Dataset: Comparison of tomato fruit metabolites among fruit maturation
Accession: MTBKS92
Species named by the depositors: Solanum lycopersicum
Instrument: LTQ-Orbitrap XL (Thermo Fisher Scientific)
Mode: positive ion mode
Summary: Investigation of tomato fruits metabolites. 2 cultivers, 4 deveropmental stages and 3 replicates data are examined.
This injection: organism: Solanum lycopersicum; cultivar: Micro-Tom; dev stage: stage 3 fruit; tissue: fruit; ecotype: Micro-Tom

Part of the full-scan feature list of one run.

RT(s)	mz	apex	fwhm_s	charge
1059	152.790	9.4e4	12	-
1059	333.044	9.3e4	15	2
1059	935.211	5.7e4	12	2
1059	644.320	5.6e4	9	2
1059	664.072	5.4e4	19	-
1059	1245.272	4.3e4	12	1
1059	635.119	4.2e4	21	-
1061	611.176	3.1e5	16	1
1061	611.142	2.5e5	17	1
1061	665.080	8.9e4	15	1
1061	1219.435	4.9e4	15	-
1061	611.236	4.5e4	12	-
1061	611.078	4.1e4	7	-
1061	198.836	4.0e4	23	-
1061	325.559	3.6e4	15	-
1064	679.187	1.9e5	10	1
1065	388.160	2.2e5	13	1
1067	434.238	1.8e5	22	1
1067	371.206	8.9e4	10	1
1067	272.186	8.4e4	22	1
1067	209.154	5.8e4	12	-
1069	785.736	8.8e4	11	-
1069	785.535	8.4e4	11	1
1069	785.936	8.3e4	11	-
1069	786.136	5.6e4	13	-
1069	654.948	4.1e4	11	-
1069	981.667	3.8e4	11	2
1071	785.335	4.8e4	13	-
1071	348.274	4.5e4	20	-
1075	433.113	4.8e4	13	-
1076	608.234	7.3e4	11	1
1076	535.202	4.6e4	13	-
1078	595.166	3.4e5	11	1
1078	287.055	1.1e5	11	1
1078	1123.678	3.9e4	45	-
1082	659.325	1.6e5	9	2
1084	330.134	1.9e5	13	1
1084	177.055	5.2e4	13	-
1084	252.217	3.6e4	19	-
1086	207.159	1.6e5	19	1
1086	235.184	4.6e4	41	-
1086	224.186	4.5e4	19	-
1087	626.244	6.0e4	14	1
1087	235.186	3.6e4	21	-
1089	404.191	4.6e4	12	-
1089	609.218	4.4e4	12	-
1091	976.511	1.9e5	12	1
1091	295.102	1.2e5	10	-
1091	457.155	1.1e5	10	-
1091	249.060	8.8e4	12	-
1091	303.050	8.6e4	14	-
1091	151.096	5.4e4	256	-
1091	650.390	4.7e4	10	-
1091	552.207	4.2e4	14	-
1094	812.443	2.7e5	10	1
1094	465.103	2.6e5	12	1
1094	219.102	2.2e5	14	1
1094	523.217	9.1e4	10	1
1094	540.244	8.3e4	10	1
1094	419.191	7.8e4	12	-
1094	1268.591	6.0e4	10	1
1094	652.318	5.8e4	12	2
1096	237.112	1.6e5	10	1
1096	506.202	1.5e5	20	1
1096	848.224	8.8e4	10	1
1096	304.248	4.9e4	10	-
1096	570.254	4.8e4	12	-
1099	652.412	4.0e4	9	-
1101	125.986	5.3e4	173	-
1105	516.207	4.5e4	11	-
1107	623.315	6.8e4	10	2
1107	358.205	5.8e4	11	-
1107	376.215	4.0e4	11	-
1109	934.501	1.3e5	11	1
1111	644.282	4.8e4	7	2
1112	646.798	1.8e5	10	2
1112	487.166	1.3e5	10	1
1112	436.856	1.2e5	12	3
1112	473.754	1.1e5	10	2
1112	569.786	1.0e5	12	2
1112	644.341	8.9e4	12	2
1112	1108.554	8.4e4	10	1
1112	644.295	7.7e4	12	2
1112	644.350	7.3e4	8	2
1112	141.291	6.5e4	8	-
1112	472.342	6.2e4	10	-
1112	1279.120	6.0e4	8	2
1112	685.769	5.2e4	14	2
1112	407.733	5.1e4	10	-
1112	431.530	5.1e4	10	3
1112	814.486	4.8e4	8	1
1112	868.730	4.7e4	6	3
1112	814.500	3.7e4	8	-
1114	635.807	3.3e5	10	2
1114	662.262	3.1e5	10	2
1114	163.060	2.6e5	14	1
1114	657.789	2.5e5	10	2
1114	677.783	1.6e5	10	2
1114	442.180	1.4e5	10	3
1114	634.395	1.3e5	10	1
1114	619.208	1.3e5	10	1
1114	488.759	1.2e5	10	2
1114	670.788	1.1e5	10	2
1114	853.082	1.1e5	6	3
1114	141.179	1.0e5	8	-
1114	847.407	1.0e5	6	3
1114	554.288	1.0e5	10	-
1114	259.081	8.2e4	10	-
1114	647.786	7.7e4	10	2
1114	669.794	7.1e4	8	2
1114	865.379	6.7e4	6	-
1114	654.785	6.6e4	12	2
1114	241.071	5.8e4	10	-
1114	667.792	5.5e4	10	2
1114	865.713	4.6e4	8	-
1114	855.727	4.5e4	8	-
1114	327.344	4.5e4	10	-
1114	161.080	4.3e4	10	-
1114	737.818	4.1e4	10	2
1114	1432.659	4.1e4	10	-
1116	115.039	5.3e4	14	-
1116	399.191	5.1e4	11	-
1116	634.367	4.2e4	7	-
1116	327.352	4.0e4	34	-
1116	686.770	3.8e4	12	-
1117	610.395	2.5e5	11	1
1117	542.288	2.3e5	11	2
1117	344.149	1.2e5	9	1
1117	1066.543	1.1e5	11	1
1117	834.909	4.7e4	156	-
1117	448.342	4.5e4	14	-
1119	435.128	1.9e5	9	1
1119	198.830	3.8e4	41	-
1121	371.206	1.2e5	17	1
1121	209.154	5.8e4	15	-
1123	472.175	1.8e5	10	1
1123	679.187	9.5e4	12	1
1123	388.233	3.7e4	17	-
1125	436.218	2.5e5	14	1
1125	383.170	5.7e4	14	-
1125	135.117	4.7e4	14	-
1127	632.320	3.0e5	12	2
1127	790.459	1.1e5	10	1
1127	401.181	6.1e4	10	-
1127	440.191	5.5e4	10	-
1127	365.160	3.7e4	14	-
1127	569.186	3.6e4	10	-
1129	305.105	3.9e4	14	-
1131	806.373	8.2e4	10	2
1135	934.501	1.4e5	11	1
1135	906.360	7.9e4	11	1
1135	695.248	4.0e4	10	-
1135	989.314	3.5e4	10	-
1137	517.134	1.9e5	11	1
1137	499.123	9.6e4	11	1
1137	629.315	4.3e4	8	-
1137	534.161	3.7e4	11	-
1137	592.384	3.6e4	10	-
1143	841.351	1.0e5	11	1
1143	839.335	3.9e4	13	1
1145	517.275	4.2e4	11	-
1146	696.213	1.4e5	9	1
1146	679.187	1.2e5	11	1
1148	325.113	1.0e5	11	-
1148	432.347	1.0e5	11	1
1148	432.698	5.3e4	11	2
1148	756.453	3.5e4	11	-
1150	594.400	2.4e5	11	1
1150	468.270	1.7e5	11	2
1150	273.076	1.2e5	13	1
1150	102.056	4.0e4	9	-
1152	435.128	2.7e5	13	1
1152	598.249	1.2e5	11	1
1152	182.985	9.5e4	181	-
1154	1119.726	1.2e5	182	1
1154	360.108	6.6e4	11	-
1154	237.187	3.7e4	546	-
1154	610.395	3.5e4	13	-
1156	167.013	5.4e4	126	-
1156	695.292	3.9e4	11	-
1156	198.836	3.8e4	17	-
1156	1103.703	3.8e4	103	-
1158	298.285	2.6e5	18	1
1160	643.312	5.5e4	9	2
1160	660.250	4.9e4	12	-
1160	149.646	3.9e4	16	-
1162	568.239	1.5e5	12	1
1162	428.249	4.4e4	12	-
1163	343.102	6.5e4	12	-
1165	743.325	3.9e4	10	1
1166	1189.325	1.0e5	8	1
1166	617.148	7.9e4	11	1
1166	317.060	6.5e4	11	-
1166	639.130	6.3e4	13	1
1166	325.046	4.3e4	11	-
1166	341.138	4.1e4	11	-
1166	619.124	3.5e4	11	-
1168	503.191	2.5e5	11	1
1168	595.186	8.2e4	8	1
1168	595.149	7.7e4	11	1
1168	668.400	7.2e4	11	1
1168	595.142	7.2e4	10	1
1168	571.291	5.7e4	10	2
1168	433.113	5.4e4	11	1
1168	649.085	5.3e4	11	1
1168	325.143	4.9e4	11	-
1168	679.118	4.2e4	15	1
1168	648.077	4.0e4	13	-
1168	595.192	3.8e4	13	-
1173	1006.186	4.0e4	18	-
1175	1050.548	2.9e5	11	1
1175	432.347	1.2e5	11	1
1175	444.751	3.7e4	9	-
1176	976.511	1.6e5	13	1
1176	548.307	6.7e4	9	2
1176	1432.660	4.9e4	9	1
1178	542.288	2.1e5	11	2
1178	610.395	1.8e5	11	1
1178	459.186	5.0e4	13	-
1178	541.299	4.9e4	11	2
1178	492.244	4.5e4	13	-
1180	1270.607	3.4e5	10	1
1180	325.113	2.5e5	13	1
1180	1066.543	9.0e4	11	1
1180	635.807	7.7e4	10	2
1180	662.263	7.4e4	11	2
1180	646.798	5.6e4	8	2
1180	436.856	5.5e4	8	3
1180	487.166	4.7e4	11	-
1180	677.783	4.0e4	10	2
1180	619.208	3.5e4	13	-
1182	554.780	1.0e5	10	2
1182	657.789	7.6e4	11	2
1182	695.248	4.7e4	10	-
1182	902.384	4.5e4	8	-
1182	569.786	3.9e4	10	-
1182	184.667	3.6e4	12	-
1186	551.294	5.3e4	10	2
1186	235.176	4.8e4	20	-
1186	1182.351	3.6e4	10	1
1188	303.086	4.6e4	13	-
1190	724.339	1.5e5	10	2
1190	465.139	1.4e5	12	1
1190	974.495	5.4e4	10	1
1190	256.082	4.1e4	178	-
1192	665.282	8.8e4	10	1
1192	460.145	3.8e4	12	-
1192	601.213	3.5e4	17	-
1194	643.312	2.3e5	10	2
1194	812.443	1.2e5	14	1
1194	625.176	1.2e5	12	1
1194	507.150	7.3e4	12	1
1196	712.281	8.5e4	12	1
1196	857.345	7.5e4	12	1
1196	740.352	7.3e4	10	2
1196	524.176	5.9e4	10	-
1196	325.092	5.3e4	12	-
1198	679.297	2.2e5	12	1
1198	525.286	9.4e4	10	2
1198	1050.548	7.5e4	10	-
1198	576.389	5.8e4	10	1
1198	700.271	5.0e4	14	1
1198	340.152	5.0e4	8	-
1198	540.947	4.2e4	62	-
1200	433.113	6.0e4	12	-
1200	567.171	5.1e4	14	-
1201	581.186	2.2e5	12	1
1201	556.286	1.3e5	14	2
1201	387.165	6.2e4	12	-
1201	147.031	5.5e4	533	-
1201	225.112	5.4e4	14	-
1201	1094.538	3.7e4	14	1
1203	695.292	2.5e5	10	1
1203	404.191	1.2e5	12	1
1203	677.282	1.1e5	12	1
1203	653.325	4.3e4	8	2
1205	449.108	7.9e4	12	-
1205	898.480	4.3e4	12	1
1205	711.287	4.2e4	10	-
1207	132.004	3.5e4	100	-
1209	811.418	2.3e5	195	-
1211	296.270	8.2e4	20	1
1211	472.175	6.0e4	12	-
1213	668.331	3.9e4	10	-
1215	282.218	8.8e4	14	-
1215	562.286	4.8e4	12	2
1215	750.821	4.1e4	10	2
1217	743.289	2.1e5	12	2
1217	108.502	1.8e5	12	-
1217	738.815	1.6e5	12	2
1217	490.873	1.3e5	12	3
1217	513.197	1.3e5	12	1
1217	716.833	1.1e5	12	2
1217	496.198	1.1e5	12	3
1217	758.810	1.0e5	12	2
1217	727.824	1.0e5	12	2
1217	108.613	9.1e4	8	-
1217	751.814	6.9e4	10	2
1217	1433.162	6.8e4	8	1
1217	590.244	6.4e4	12	-
1217	766.796	6.3e4	10	2
1217	732.336	5.0e4	12	2
1217	728.813	4.2e4	12	2
1217	1021.472	3.6e4	10	-
1219	635.807	1.9e5	10	2
1219	634.799	1.4e5	10	2
1219	1350.626	8.1e4	6	2
1219	534.292	6.3e4	12	2
1219	907.434	6.1e4	6	-
1219	1106.538	5.9e4	12	1
1219	974.496	5.9e4	10	1
1219	485.548	5.8e4	12	3
1219	198.838	5.1e4	47	-
1219	472.746	4.9e4	10	2
1219	725.315	4.7e4	8	-
1219	748.819	4.5e4	12	2
1221	553.773	1.6e5	12	2
1221	661.255	1.5e5	12	2
1221	554.781	1.2e5	14	2
1221	619.208	1.0e5	14	1
1221	1269.094	9.2e4	8	1
1221	652.318	8.2e4	19	2
1221	676.775	7.8e4	12	2
1221	436.184	7.0e4	12	3
1221	441.508	7.0e4	12	3
1221	259.081	6.8e4	14	-
1221	487.751	5.6e4	10	-
1221	568.778	4.7e4	10	2
1221	669.780	3.5e4	10	2
1223	656.781	1.1e5	12	2
1223	645.790	7.7e4	10	2
1223	473.754	6.1e4	12	-
1223	653.777	4.6e4	10	-
1223	327.335	4.5e4	22	-
1223	545.944	4.1e4	23	-
1225	451.123	5.7e4	12	-
1227	563.294	3.1e5	14	2
1227	430.332	7.7e4	12	1
1227	1048.533	7.4e4	14	1
1229	446.859	4.7e4	12	-
1229	452.183	4.4e4	8	-
1231	1300.617	2.3e5	12	1
1231	685.197	1.9e5	12	1
1231	568.239	7.3e4	12	-
1231	496.239	7.0e4	13	-
1231	677.267	6.1e4	10	2
1231	650.812	4.9e4	10	2
1231	661.803	4.8e4	8	-
1231	672.794	4.3e4	10	-
1231	209.117	3.9e4	15	-
1233	549.296	1.3e5	11	2
1233	994.522	6.0e4	11	1
1233	1080.559	5.5e4	11	1
1235	734.352	2.3e5	9	2
1235	468.270	1.6e5	9	2
1235	102.057	6.0e4	7	-
1235	756.453	4.1e4	11	-
1235	219.102	3.6e4	9	-
1235	433.350	3.5e4	9	-
1237	626.244	1.4e5	9	1
1237	609.218	5.9e4	9	-
1237	459.264	4.1e4	5	-
1238	670.416	3.0e5	8	1
1238	457.207	1.3e5	10	1
1238	260.222	8.0e4	9	-
1238	671.268	6.4e4	6	2
1238	436.218	4.0e4	10	-
1240	1288.617	1.9e5	7	1
1240	578.213	1.1e5	13	-
1240	307.990	6.4e4	14	-
1241	658.291	3.2e5	23	-
1241	853.082	2.6e5	17	1
1241	442.514	2.1e5	23	-
1241	669.794	1.5e5	7	-
1241	431.864	1.4e5	11	-
1241	686.271	9.8e4	17	1
1241	657.328	8.7e4	16	1
1241	289.092	7.5e4	24	-
1241	1276.617	7.5e4	13	-
1241	189.746	7.3e4	16	-
1241	496.877	6.9e4	11	-
1241	556.285	6.7e4	16	-
1241	198.083	5.6e4	4	-
1241	939.944	4.8e4	17	2
1243	189.732	9.6e4	14	-
1243	198.839	9.6e4	16	-
1243	578.303	8.7e4	13	-
1243	198.085	8.6e4	15	-
1243	189.743	8.3e4	16	-
1243	860.390	7.4e4	14	-
1243	870.067	7.0e4	13	-
1243	189.752	6.9e4	18	-
1243	862.729	6.7e4	14	-
1243	198.851	6.5e4	10	-
1243	578.501	6.5e4	14	-
1243	648.788	6.4e4	10	-
1243	189.712	6.1e4	14	-
1243	479.432	6.1e4	8	-
1243	189.716	6.0e4	16	-
1243	657.995	5.5e4	9	3
